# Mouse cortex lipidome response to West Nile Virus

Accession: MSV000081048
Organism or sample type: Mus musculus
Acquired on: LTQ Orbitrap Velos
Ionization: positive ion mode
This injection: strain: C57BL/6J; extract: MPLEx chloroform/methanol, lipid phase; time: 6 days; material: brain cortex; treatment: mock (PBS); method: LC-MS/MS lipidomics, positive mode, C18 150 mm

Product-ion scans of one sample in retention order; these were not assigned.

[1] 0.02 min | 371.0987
111.0436 | 341 / 129.0543 | 312 / 149.0444 | 447 / 266.9980 | 1165 / 268.9771 | 496 / 281.0501 | 430 / 285.0086 | 9999 / 299.0604 | 605 / 355.0685 | 5512

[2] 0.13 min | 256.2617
88.1203 | 1575 / 100.0764 | 804 / 102.0232 | 376 / 110.0892 | 747 / 126.1241 | 377 / 139.0342 | 387 / 164.1564 | 430 / 167.1272 | 477 / 168.1172 | 481 / 169.0783 | 532 / 175.0887 | 494 / 186.1854 | 943 / 196.1126 | 2177 / 198.0489 | 594 / 199.0634 | 349 / 200.1797 | 898 / 203.2201 | 678 / 214.2130 | 1073 / 220.1770 | 2072 / 221.0675 | 1752 / 238.2025 | 9999 / 239.1295 | 2874

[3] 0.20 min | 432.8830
208.8755 | 742 / 210.8625 | 1361 / 318.8393 | 1214 / 320.8862 | 9999 / 322.8792 | 7997

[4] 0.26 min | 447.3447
83.1007 | 338 / 99.1225 | 1074 / 141.0962 | 8075 / 149.0200 | 539 / 155.1522 | 203 / 167.0066 | 339 / 288.0685 | 572 / 289.0820 | 9784 / 304.9016 | 226 / 307.1566 | 2995 / 331.3159 | 270 / 343.1403 | 289 / 360.7492 | 241 / 361.8490 | 256 / 384.3167 | 399 / 385.1716 | 331 / 401.9828 | 279 / 402.7577 | 705 / 428.8930 | 1082 / 430.0087 | 858 / 431.0392 | 9999 / 431.8526 | 220

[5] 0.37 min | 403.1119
269.1757 | 290 / 282.3168 | 251 / 317.9377 | 411 / 318.8837 | 272 / 329.1827 | 605 / 343.0347 | 265 / 357.9887 | 9999 / 358.7596 | 456 / 361.0584 | 238 / 366.8191 | 783 / 367.4265 | 324 / 385.3914 | 1710 / 386.0923 | 1382

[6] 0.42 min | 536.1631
147.0637 | 222 / 149.0445 | 6728 / 167.0549 | 1349 / 221.0839 | 1059 / 223.0632 | 999 / 239.0940 | 413 / 281.0504 | 8012 / 299.0609 | 9999 / 326.9631 | 423 / 341.0168 | 937 / 344.9753 | 2196 / 355.0708 | 305 / 359.0278 | 1431 / 415.0353 | 4399

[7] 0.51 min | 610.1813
149.0444 | 1661 / 167.0547 | 330 / 221.0837 | 2900 / 225.0429 | 231 / 239.0941 | 1237 / 266.9981 | 260 / 281.0504 | 1723 / 285.0087 | 3203 / 299.0615 | 1600 / 344.9747 | 444 / 355.0690 | 9999 / 400.9838 | 945 / 415.0351 | 743 / 418.9945 | 716

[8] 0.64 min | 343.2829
101.0540 | 477 / 113.1283 | 771 / 119.0673 | 1289 / 124.9639 | 784 / 163.0410 | 366 / 168.9685 | 672 / 213.1357 | 668 / 220.9903 | 368 / 231.0062 | 9999 / 240.1754 | 1824 / 243.0094 | 2876 / 258.9312 | 881 / 262.2911 | 397 / 283.9229 | 481 / 284.9317 | 674 / 297.0498 | 745 / 307.8319 | 972 / 311.1920 | 464 / 315.0491 | 456 / 324.8599 | 3991 / 325.8629 | 2052 / 326.6786 | 555

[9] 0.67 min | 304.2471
94.0223 | 524 / 128.9527 | 1880 / 131.0297 | 686 / 132.9322 | 507 / 136.0724 | 560 / 139.1831 | 626 / 164.9198 | 9999 / 218.8634 | 2478 / 295.9124 | 490

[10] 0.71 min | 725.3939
333.3899 | 2499 / 340.0668 | 1575 / 351.2913 | 8100 / 518.4767 | 1051 / 539.4868 | 689 / 540.6463 | 1460 / 605.3813 | 1096 / 627.6923 | 1202 / 638.1827 | 1315 / 639.7684 | 751 / 640.8229 | 2347 / 649.1521 | 1472 / 662.7382 | 780 / 666.9207 | 1074 / 678.0702 | 824 / 680.7939 | 2873 / 681.8837 | 763 / 689.3597 | 1146 / 705.6766 | 688 / 707.0481 | 4904 / 708.1565 | 9999 / 716.5356 | 630

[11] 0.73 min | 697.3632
167.0198 | 888 / 305.3452 | 682 / 323.3314 | 9999 / 339.9077 | 2893 / 483.2816 | 696 / 512.3486 | 2379 / 599.5441 | 2436 / 610.2910 | 593 / 611.8314 | 1950 / 612.8177 | 1204 / 615.9614 | 724 / 621.7445 | 594 / 624.8269 | 654 / 634.5012 | 1067 / 636.0120 | 586 / 639.3650 | 930 / 647.7197 | 1372 / 652.0657 | 650 / 652.9601 | 2301 / 661.7843 | 574 / 679.3147 | 6049 / 680.3204 | 6845

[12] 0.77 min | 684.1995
149.0442 | 3444 / 167.0542 | 763 / 186.8799 | 455 / 211.9923 | 484 / 221.0834 | 3838 / 223.0652 | 570 / 225.0419 | 3069 / 239.0930 | 956 / 281.0516 | 1150 / 285.0070 | 1438 / 296.8312 | 454 / 299.0606 | 1517 / 323.0912 | 471 / 341.0162 | 6044 / 355.0690 | 5971 / 356.1395 | 447 / 359.0268 | 9999 / 377.0851 | 518 / 400.9824 | 1115 / 429.0868 | 3879 / 523.7781 | 466 / 564.7228 | 647

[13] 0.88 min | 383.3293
157.1388 | 435 / 163.0306 | 749 / 173.1270 | 562 / 191.1664 | 797 / 213.1432 | 457 / 247.2231 | 2499 / 253.2592 | 948 / 257.2396 | 964 / 271.1311 | 439 / 275.2247 | 453 / 299.0300 | 741 / 309.2344 | 487 / 311.3528 | 413 / 313.1175 | 422 / 324.0670 | 457 / 326.0172 | 560 / 327.0778 | 462 / 338.7572 | 2876 / 346.9381 | 1099 / 348.3870 | 959 / 365.2598 | 9999 / 366.3111 | 1183

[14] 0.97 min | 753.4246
361.3472 | 3391 / 379.4349 | 9999 / 450.3694 | 1211 / 592.6345 | 1208 / 655.6320 | 1359 / 658.5134 | 1180 / 663.1584 | 1313 / 667.9161 | 3249 / 668.8431 | 3327 / 689.8236 | 3791 / 690.6677 | 1510 / 691.7798 | 1189 / 692.9342 | 1130 / 693.6984 | 1158 / 694.6842 | 1699 / 708.9391 | 3386 / 710.0642 | 2285 / 716.7394 | 2145 / 722.0547 | 1937 / 734.6840 | 3237 / 735.3978 | 7885 / 736.3292 | 4345

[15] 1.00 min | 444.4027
221.1029 | 980 / 229.0884 | 1023 / 270.0667 | 2217 / 278.3498 | 688 / 290.3019 | 593 / 351.4253 | 787 / 353.2470 | 728 / 358.9572 | 1537 / 360.0110 | 3269 / 363.2673 | 2030 / 381.1917 | 4382 / 384.7458 | 1086 / 385.9274 | 2259 / 392.0757 | 604 / 398.1794 | 778 / 399.3062 | 9999 / 400.0416 | 707 / 400.9231 | 1152 / 408.9225 | 636 / 427.1779 | 4499 / 428.0657 | 940 / 429.1422 | 3488

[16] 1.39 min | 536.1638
147.0648 | 306 / 149.0444 | 6030 / 167.0550 | 1329 / 221.0835 | 1285 / 223.0627 | 1025 / 225.0423 | 411 / 239.0947 | 727 / 281.0504 | 7514 / 299.0609 | 9999 / 326.9637 | 468 / 341.0175 | 834 / 344.9760 | 2198 / 359.0270 | 1592 / 415.0352 | 4477

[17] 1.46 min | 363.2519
99.1120 | 2649 / 149.0505 | 1756 / 247.0344 | 9999 / 265.1364 | 1806 / 278.9813 | 212 / 319.0442 | 345 / 327.0036 | 209 / 344.8521 | 1705 / 345.8450 | 433

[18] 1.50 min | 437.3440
174.9854 | 246 / 210.9554 | 372 / 280.3171 | 292 / 322.9202 | 4301 / 323.9358 | 534 / 324.8990 | 5410 / 326.9274 | 865 / 346.8725 | 262 / 371.4099 | 290 / 377.0537 | 217 / 391.3273 | 2084 / 392.2796 | 9999 / 394.2267 | 428 / 419.0506 | 1185 / 419.9500 | 489

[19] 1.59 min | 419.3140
85.1156 | 1529 / 127.1188 | 5468 / 149.0146 | 1452 / 167.0175 | 414 / 275.1194 | 9999 / 275.7223 | 381 / 289.2359 | 280 / 293.1150 | 5268 / 328.9447 | 365 / 332.0074 | 259 / 333.9762 | 205 / 335.0111 | 429 / 356.3954 | 427 / 358.7974 | 268 / 373.8877 | 346 / 374.9764 | 384 / 401.1264 | 1020 / 402.0179 | 898

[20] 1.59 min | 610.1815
149.0443 | 1706 / 167.0548 | 244 / 221.0837 | 2983 / 239.0940 | 1405 / 266.9975 | 273 / 281.0503 | 1589 / 285.0087 | 2837 / 299.0609 | 2218 / 344.9741 | 426 / 355.0688 | 9999 / 400.9837 | 1136 / 415.0356 | 785 / 418.9927 | 551

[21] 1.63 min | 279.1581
149.0172 | 2126 / 159.0822 | 206 / 167.0474 | 910 / 173.0841 | 212 / 204.9880 | 9999 / 223.1536 | 890 / 261.1734 | 2080 / 262.3217 | 500

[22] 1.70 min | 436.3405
98.9840 | 9999 / 128.9535 | 1378 / 132.8649 | 403 / 149.0225 | 483 / 163.1484 | 492 / 210.9499 | 2903 / 212.9471 | 2005 / 226.9007 | 399 / 293.9476 | 382 / 418.4287 | 503

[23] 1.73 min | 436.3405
322.8616 | 1022 / 323.8914 | 242 / 324.8700 | 1307 / 325.8947 | 201 / 391.2445 | 9999 / 418.3538 | 275

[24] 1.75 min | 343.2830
100.9891 | 455 / 109.0965 | 283 / 119.0563 | 3374 / 152.9896 | 285 / 227.2482 | 207 / 231.0540 | 9999 / 240.1787 | 2118 / 243.0783 | 3181 / 258.8232 | 284 / 269.2789 | 453 / 273.0819 | 346 / 280.2417 | 1443 / 285.0057 | 236 / 285.8012 | 348 / 287.0676 | 427 / 297.9628 | 1108 / 298.9251 | 809 / 300.9756 | 328 / 316.9239 | 315 / 324.9079 | 4118 / 326.2282 | 529

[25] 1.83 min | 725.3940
276.9843 | 1170 / 333.3794 | 3525 / 340.0841 | 1472 / 351.3302 | 9999 / 425.3183 | 923 / 478.2854 | 705 / 504.9146 | 633 / 622.8506 | 648 / 627.5225 | 1628 / 636.7242 | 717 / 639.7105 | 1941 / 651.5471 | 778 / 661.9618 | 2568 / 663.0940 | 1288 / 665.7739 | 743 / 680.6820 | 1527 / 681.5522 | 959 / 703.3353 | 863 / 706.7897 | 5312 / 707.6475 | 2514 / 708.4119 | 6840 / 715.6704 | 808

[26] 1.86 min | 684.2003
149.0445 | 3239 / 221.0838 | 3813 / 223.0627 | 705 / 225.0425 | 2763 / 228.9923 | 508 / 239.0949 | 1842 / 264.3327 | 490 / 281.0500 | 1388 / 285.0089 | 2724 / 297.9082 | 489 / 299.0610 | 1442 / 299.6828 | 551 / 341.0166 | 5410 / 355.0694 | 7040 / 359.0276 | 9999 / 375.8833 | 514 / 400.9803 | 1504 / 418.9963 | 554 / 429.0887 | 2815 / 497.8725 | 529 / 587.4662 | 554 / 621.7072 | 552

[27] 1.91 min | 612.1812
149.0446 | 2312 / 151.0417 | 762 / 221.0831 | 2656 / 223.0808 | 1379 / 225.2778 | 627 / 239.0958 | 981 / 281.0493 | 1102 / 283.0482 | 1105 / 285.0091 | 2668 / 286.0051 | 1006 / 287.0068 | 1617 / 299.0602 | 1111 / 301.0599 | 1599 / 346.9741 | 748 / 355.0693 | 4599 / 356.0686 | 3728 / 357.0666 | 9999 / 388.1839 | 663 / 402.9789 | 1041 / 417.0331 | 1064 / 420.9915 | 843 / 447.6913 | 621

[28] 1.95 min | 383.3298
163.1288 | 1350 / 203.0055 | 505 / 219.2757 | 654 / 247.2039 | 1416 / 248.1879 | 605 / 259.1367 | 1422 / 261.3010 | 1243 / 267.2115 | 1142 / 271.1538 | 923 / 285.0298 | 896 / 297.8206 | 596 / 307.9467 | 496 / 308.8238 | 693 / 319.9107 | 1546 / 320.9621 | 1714 / 325.0164 | 803 / 338.7966 | 1971 / 339.7835 | 701 / 346.9318 | 1615 / 347.8231 | 1100 / 365.2491 | 9999 / 366.0583 | 2092

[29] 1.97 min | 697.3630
195.1587 | 1236 / 285.0923 | 903 / 305.2986 | 1744 / 323.2382 | 9999 / 339.9236 | 1743 / 391.0612 | 2212 / 510.7737 | 985 / 512.5083 | 1681 / 594.8025 | 796 / 599.5596 | 1950 / 611.6260 | 2484 / 616.8402 | 810 / 634.3401 | 1097 / 635.0178 | 1675 / 643.3530 | 882 / 652.7225 | 1273 / 653.7067 | 2213 / 662.3207 | 1008 / 679.4537 | 3711 / 680.3461 | 6342 / 681.0154 | 1560 / 689.4883 | 1413

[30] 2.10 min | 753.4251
279.3420 | 1888 / 339.9539 | 3525 / 361.4135 | 3691 / 379.3321 | 9999 / 392.3794 | 2844 / 455.8923 | 3332 / 613.9951 | 1587 / 622.2960 | 1806 / 655.4825 | 3376 / 665.5281 | 2563 / 666.5825 | 1621 / 667.7706 | 4716 / 668.7417 | 1445 / 690.8597 | 3015 / 706.6608 | 2167 / 708.0620 | 1950 / 709.0122 | 4609 / 732.4365 | 1734 / 734.6849 | 3669 / 735.7942 | 3047 / 736.4628 | 5131 / 744.7556 | 1525

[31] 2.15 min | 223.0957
83.0874 | 221 / 135.1522 | 811 / 149.0849 | 630 / 161.1713 | 334 / 163.0830 | 675 / 164.8972 | 525 / 167.2028 | 452 / 177.0120 | 9999 / 178.1569 | 330 / 179.0351 | 823 / 181.0650 | 475 / 182.2126 | 449 / 187.1732 | 1170 / 195.1583 | 1299 / 205.1914 | 4233 / 207.0300 | 1943 / 208.9994 | 280

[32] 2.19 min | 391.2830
71.1028 | 790 / 113.0449 | 3232 / 148.9658 | 9647 / 166.9770 | 1800 / 261.0788 | 2394 / 279.1310 | 9999

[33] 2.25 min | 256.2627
96.1335 | 478 / 102.9569 | 1033 / 110.0358 | 814 / 123.1611 | 734 / 125.1140 | 596 / 128.1602 | 613 / 161.1718 | 451 / 164.9122 | 1023 / 171.0791 | 959 / 197.1474 | 774 / 199.0791 | 893 / 200.1726 | 1141 / 203.7980 | 627 / 210.1150 | 585 / 211.1309 | 1833 / 214.7919 | 778 / 216.2303 | 925 / 220.1727 | 4860 / 228.0186 | 740 / 230.8689 | 493 / 238.0965 | 9999 / 239.0583 | 5481

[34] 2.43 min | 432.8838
208.8820 | 909 / 210.9949 | 761 / 318.9373 | 1511 / 320.1275 | 245 / 320.8870 | 9999 / 322.8732 | 7011 / 415.0735 | 277

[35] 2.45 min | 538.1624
281.0061 | 1059 / 282.0140 | 531 / 282.9781 | 657 / 493.5128 | 371 / 505.0827 | 3188 / 519.8109 | 427 / 521.1089 | 9999

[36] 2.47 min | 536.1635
149.0444 | 6103 / 167.0549 | 1048 / 221.0834 | 1084 / 223.0624 | 1068 / 225.0418 | 285 / 239.0945 | 591 / 281.0502 | 7123 / 299.0608 | 9999 / 326.9645 | 432 / 341.0162 | 937 / 344.9750 | 1803 / 355.0676 | 313 / 359.0275 | 1335 / 415.0349 | 4126

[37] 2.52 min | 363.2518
99.1245 | 2389 / 148.9678 | 2489 / 245.9780 | 586 / 247.1257 | 9999 / 265.0355 | 3029 / 305.0498 | 215 / 317.8645 | 320 / 327.0799 | 227 / 344.9334 | 1844 / 346.1077 | 443

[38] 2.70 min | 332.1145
108.0996 | 360 / 150.9456 | 393 / 188.8056 | 429 / 248.2004 | 2367 / 273.9061 | 347 / 287.0799 | 621 / 290.2470 | 9999

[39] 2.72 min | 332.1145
171.1382 | 229 / 189.0743 | 9999 / 254.0346 | 394 / 255.9184 | 440 / 285.9026 | 545 / 287.0851 | 2693 / 288.1733 | 256 / 290.2263 | 2820 / 304.3051 | 277 / 315.1520 | 410

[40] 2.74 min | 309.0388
57.0799 | 382 / 117.0855 | 1349 / 141.0603 | 727 / 154.9431 | 435 / 166.0200 | 8798 / 170.0414 | 579 / 189.0677 | 2617 / 193.0782 | 954 / 197.0323 | 255 / 229.2151 | 641 / 239.0637 | 540 / 245.9518 | 1118 / 249.1911 | 2170 / 251.2612 | 1075 / 253.3003 | 356 / 263.1247 | 1770 / 263.9282 | 2573 / 265.1882 | 1559 / 273.2893 | 580 / 277.2014 | 1584 / 291.2371 | 9999 / 292.0774 | 3159

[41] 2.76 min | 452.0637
145.1102 | 410 / 308.9917 | 5288 / 352.3431 | 536 / 364.3735 | 612 / 371.2666 | 463 / 372.7010 | 618 / 384.3863 | 410 / 387.1699 | 613 / 388.2090 | 2807 / 389.2960 | 1003 / 393.3389 | 870 / 395.2032 | 3916 / 396.1674 | 8900 / 407.2014 | 1333 / 408.4330 | 880 / 419.8637 | 949 / 424.2961 | 875 / 432.2737 | 720 / 433.2928 | 1421 / 434.2143 | 9999 / 435.1273 | 1175 / 443.7180 | 472

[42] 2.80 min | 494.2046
96.0683 | 293 / 188.1299 | 302 / 199.0355 | 362 / 239.0531 | 302 / 327.1207 | 335 / 334.0283 | 405 / 337.0218 | 1285 / 385.7550 | 391 / 393.0847 | 9999 / 449.1461 | 3796

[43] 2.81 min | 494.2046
338.2253 | 2842 / 431.2702 | 319 / 436.2914 | 692 / 448.0240 | 532 / 449.1265 | 9999 / 449.9211 | 300 / 475.5610 | 482 / 476.3105 | 1271 / 477.2405 | 435

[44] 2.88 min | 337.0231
140.9675 | 5776 / 150.9113 | 662 / 159.0850 | 881 / 162.9875 | 9999 / 174.9738 | 1414 / 193.1651 | 566 / 200.0722 | 1736 / 203.0088 | 679 / 221.1313 | 642 / 226.9705 | 1420 / 234.1156 | 1191 / 239.1138 | 4898 / 254.9778 | 2075 / 273.0559 | 564 / 301.1726 | 600 / 304.2196 | 691 / 305.1136 | 456 / 307.0354 | 1071 / 308.1505 | 1271 / 318.3349 | 5133 / 319.1658 | 3800 / 320.2444 | 3242

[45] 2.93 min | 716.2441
268.0743 | 9135 / 277.1418 | 790 / 315.1780 | 950 / 330.0157 | 835 / 529.3817 | 731 / 542.2900 | 782 / 563.1395 | 6860 / 584.2137 | 951 / 617.5736 | 862 / 625.5281 | 716 / 643.3877 | 2065 / 653.6737 | 732 / 657.5295 | 774 / 671.3523 | 2617 / 672.3734 | 954 / 684.4431 | 1638 / 688.3744 | 778 / 692.8934 | 894 / 697.5314 | 3935 / 698.5319 | 9999 / 699.4462 | 8925 / 707.7109 | 2116

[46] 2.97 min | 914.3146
265.2478 | 654 / 280.2083 | 840 / 410.1426 | 1039 / 588.7886 | 964 / 718.5994 | 751 / 729.6952 | 631 / 732.4524 | 604 / 747.4938 | 822 / 769.6598 | 714 / 806.6567 | 779 / 851.9047 | 1366 / 867.6385 | 806 / 869.5901 | 9999 / 878.1277 | 610 / 878.7526 | 845 / 880.9980 | 810 / 882.5135 | 1118 / 895.8978 | 3027 / 896.5593 | 3132 / 897.2977 | 6845 / 905.5737 | 892 / 911.4078 | 748

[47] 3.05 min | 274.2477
133.1006 | 535 / 139.0572 | 7660 / 142.0694 | 9999 / 175.1105 | 519 / 184.1332 | 1057 / 193.1217 | 1444 / 196.1111 | 1125 / 201.1554 | 677 / 203.1051 | 497 / 211.1332 | 891 / 219.0558 | 767 / 221.1159 | 573 / 225.1094 | 614 / 239.1280 | 743 / 245.0157 | 448 / 257.1380 | 1273 / 257.1882 | 1308

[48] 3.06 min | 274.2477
99.0447 | 554 / 111.0859 | 761 / 186.0842 | 616 / 194.0418 | 4238 / 221.0521 | 3549 / 224.0871 | 725 / 229.9679 | 524 / 239.1441 | 2212 / 242.0621 | 3549 / 256.1927 | 9999 / 257.1090 | 8485

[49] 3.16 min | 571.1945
122.9346 | 9999 / 294.1983 | 255 / 385.2522 | 231 / 449.0533 | 381 / 507.4602 | 203 / 525.3815 | 610 / 535.3577 | 740 / 539.2526 | 240 / 552.4014 | 1302 / 553.3751 | 5566 / 554.3954 | 1317 / 562.0902 | 363

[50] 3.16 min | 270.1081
136.0613 | 9999 / 137.0647 | 3276 / 138.0677 | 1059 / 270.1084 | 4997

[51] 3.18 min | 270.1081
135.9747 | 9999 / 137.0231 | 5014 / 138.0464 | 1701 / 252.1885 | 433 / 253.1465 | 303

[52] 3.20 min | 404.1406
151.0438 | 808 / 170.9479 | 705 / 177.1541 | 903 / 195.1232 | 1027 / 197.1865 | 1304 / 250.1925 | 2053 / 259.9279 | 597 / 272.0923 | 941 / 285.1217 | 776 / 288.0689 | 982 / 294.7516 | 763 / 304.0391 | 485 / 326.2751 | 892 / 341.0851 | 1127 / 344.9461 | 656 / 361.3016 | 797 / 369.1012 | 590 / 370.2622 | 623 / 385.2334 | 914 / 386.2084 | 9999 / 387.2001 | 8201 / 395.2894 | 1506

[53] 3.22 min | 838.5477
282.1450 | 224 / 359.1896 | 208 / 413.4374 | 240 / 454.4930 | 206 / 518.4231 | 312 / 555.5160 | 211 / 568.5171 | 335 / 605.5525 | 207 / 651.6362 | 1290 / 652.5563 | 944 / 653.5719 | 9999 / 654.3076 | 209 / 668.5052 | 205 / 684.6245 | 222 / 697.5503 | 622 / 740.6805 | 573 / 805.2460 | 204 / 806.6172 | 319 / 820.4255 | 1465 / 821.3354 | 401

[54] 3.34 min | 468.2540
200.0734 | 9999 / 201.1664 | 1820 / 267.1532 | 879 / 275.0949 | 2009 / 297.1299 | 2453 / 324.3587 | 564 / 336.2060 | 2761 / 337.3620 | 659 / 351.3044 | 725 / 381.3975 | 635 / 402.3760 | 583 / 408.2652 | 1308 / 412.1508 | 699 / 432.2939 | 608 / 433.3260 | 732 / 435.3555 | 2094 / 436.4130 | 4933 / 437.2592 | 1645 / 449.3279 | 2814 / 450.3366 | 7236 / 451.3356 | 3422 / 459.3614 | 3161

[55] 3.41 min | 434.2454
263.1742 | 562 / 268.9527 | 8414 / 269.9631 | 9999 / 284.8923 | 949 / 285.9828 | 1322 / 352.1721 | 1466 / 402.2849 | 696 / 415.2322 | 840 / 416.3004 | 1464 / 417.3573 | 789

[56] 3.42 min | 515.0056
104.9921 | 3930 / 120.9660 | 302 / 186.9948 | 9999 / 202.9688 | 587 / 268.9978 | 4411

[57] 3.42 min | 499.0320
104.9920 | 9462 / 120.9658 | 213 / 171.0210 | 1937 / 186.9947 | 9999 / 253.0241 | 614 / 268.9975 | 1184

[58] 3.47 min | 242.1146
106.8543 | 1815 / 128.9529 | 9999 / 210.1041 | 2324 / 225.1106 | 3004 / 229.8419 | 2120

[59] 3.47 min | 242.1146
131.9515 | 364 / 163.0168 | 203 / 165.1006 | 227 / 183.0725 | 263 / 196.1898 | 372 / 197.2243 | 521 / 200.0918 | 537 / 206.9879 | 231 / 210.0696 | 9999 / 224.2058 | 4963 / 225.1353 | 5683

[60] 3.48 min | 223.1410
134.1024 | 83 / 178.1230 | 169 / 179.0448 | 83 / 179.1146 | 185 / 182.8905 | 101 / 205.1560 | 76 / 206.1171 | 621 / 207.1480 | 613 / 215.1578 | 84 / 223.1414 | 9999

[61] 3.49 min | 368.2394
125.9618 | 188 / 128.9534 | 583 / 131.9945 | 171 / 136.0619 | 285 / 144.9267 | 737 / 153.0145 | 247 / 160.9015 | 294 / 164.9213 | 406 / 180.8923 | 258 / 194.1172 | 211 / 261.0659 | 394 / 283.0550 | 229 / 307.9706 | 187 / 310.2477 | 1256 / 327.0768 | 1671 / 336.2333 | 260 / 336.2558 | 258 / 350.2615 | 3264 / 368.2389 | 9999

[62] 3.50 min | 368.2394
197.2250 | 396 / 199.9910 | 307 / 243.2701 | 202 / 281.0721 | 217 / 283.0668 | 230 / 286.9104 | 432 / 293.2131 | 336 / 305.1844 | 273 / 307.1967 | 312 / 310.1826 | 1319 / 318.3260 | 203 / 323.1231 | 506 / 323.9326 | 344 / 325.0421 | 468 / 327.1165 | 929 / 333.1625 | 286 / 336.1981 | 1277 / 350.2368 | 9999 / 351.2204 | 3066 / 351.8869 | 216

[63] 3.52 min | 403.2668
101.9052 | 1738 / 119.1045 | 1716 / 128.9529 | 4050 / 144.9269 | 5986 / 162.1217 | 2040 / 164.9196 | 2347 / 189.0679 | 1642 / 221.1120 | 1941 / 260.9829 | 1595 / 362.9062 | 1810 / 403.2657 | 9999
